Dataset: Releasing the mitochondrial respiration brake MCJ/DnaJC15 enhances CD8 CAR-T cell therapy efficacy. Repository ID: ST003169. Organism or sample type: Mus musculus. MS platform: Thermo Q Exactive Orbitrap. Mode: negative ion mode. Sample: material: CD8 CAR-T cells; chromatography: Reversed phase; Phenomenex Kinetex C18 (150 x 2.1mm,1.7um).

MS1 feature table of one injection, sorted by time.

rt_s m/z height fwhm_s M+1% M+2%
224 257.103 1.2e5 3 - -
224 116.933 1.1e5 4 - -
224 389.273 1.1e5 6 - -
224 164.035 1.0e5 4 - -
224 465.307 8.3e4 8 - -
224 431.320 8.2e4 2 - -
224 793.536 7.3e4 2 - -
224 155.035 5.7e4 2 - -
224 240.081 5.5e4 5 - -
224 593.391 5.0e4 1 - -
224 449.294 3.5e5 8 29 19
224 97.066 2.1e5 3 - -
224 117.056 2.0e5 2 - -
224 134.047 1.5e5 5 - -
224 372.294 1.5e5 6 - -
224 516.391 1.5e5 8 - -
224 453.271 1.2e5 2 - -
224 547.422 1.2e5 8 - -
224 203.056 1.1e5 6 - -
224 353.200 1.1e5 5 - -
224 762.508 1.1e5 3 - -
224 158.082 1.0e5 2 - -
224 779.506 1.0e5 3 - -
224 727.548 1.0e5 4 - -
224 237.098 1.0e5 8 - -
224 169.087 1.0e5 8 - -
224 97.981 1.0e5 5 - -
224 100.004 1.0e5 5 - -
224 79.030 9.9e4 4 - -
224 227.093 9.2e4 3 - -
224 179.035 8.8e4 9 - -
224 159.030 8.2e4 5 - -
224 357.123 8.0e4 1 - -
224 169.051 7.8e4 2 - -
224 288.073 6.9e4 2 - -
224 275.114 6.5e4 7 - -
224 212.999 6.3e4 3 - -
224 185.046 5.2e4 4 - -
225 101.024 3.4e5 4 - -
225 773.535 2.6e5 9 - -
225 201.077 2.3e5 2 - -
225 143.071 1.4e5 6 - -
225 171.048 1.4e5 8 - -
225 213.077 1.1e5 3 - -
225 217.108 9.6e4 5 - -
225 144.067 9.5e4 2 - -
225 369.301 8.7e4 5 - -
225 241.085 8.0e4 1 - -
225 287.114 7.8e4 5 - -
225 229.108 7.8e4 7 - -
225 189.077 7.7e4 8 - -
225 767.543 7.5e4 3 - -
225 243.087 7.3e4 5 - -
225 348.203 7.1e4 5 - -
225 99.045 6.4e4 9 - -
225 287.150 6.3e4 6 - -
225 183.066 6.2e4 1 - -
225 857.518 4.4e5 7 52 -
225 221.082 4.2e5 5 17 -
225 159.066 4.1e5 3 - -
225 747.518 3.7e5 5 75 -
225 883.534 3.2e5 7 56 -
225 215.092 2.9e5 3 - -
225 187.061 2.3e5 5 - -
225 116.932 2.0e5 4 - -
225 245.103 1.7e5 4 - -
225 175.061 1.7e5 2 - -
225 102.020 1.4e5 2 - -
225 171.066 1.4e5 2 - -
225 273.134 1.3e5 3 - -
225 273.098 1.2e5 5 - -
225 458.331 1.1e5 1 - -
225 153.032 9.4e4 2 - -
225 237.092 9.0e4 1 - -
225 241.108 8.9e4 5 - -
225 546.320 8.4e4 3 - -
225 778.560 8.1e4 3 - -
225 798.529 7.6e4 2 - -
225 132.030 7.5e4 3 - -
225 576.331 6.9e4 4 - -
225 289.129 6.9e4 5 - -
225 143.035 6.9e4 9 - -
225 299.259 6.6e4 7 - -
225 113.061 6.2e4 10 - -
225 315.145 5.8e4 4 - -
225 155.071 5.2e4 11 - -
225 271.119 5.1e4 5 - -
225 722.513 5.5e5 3 42 -
225 103.040 5.4e5 2 - -
225 698.513 4.4e5 3 38 -
225 780.519 3.9e5 3 44 -
225 750.545 3.3e5 3 57 -
225 173.046 2.9e5 6 - -
225 726.545 2.3e5 3 - -
225 754.503 2.3e5 2 48 -
225 742.539 2.3e5 3 49 25
225 822.529 2.0e5 3 50 -
225 116.035 2.0e5 2 - -
225 259.119 2.0e5 4 - -
225 778.503 1.9e5 3 - -
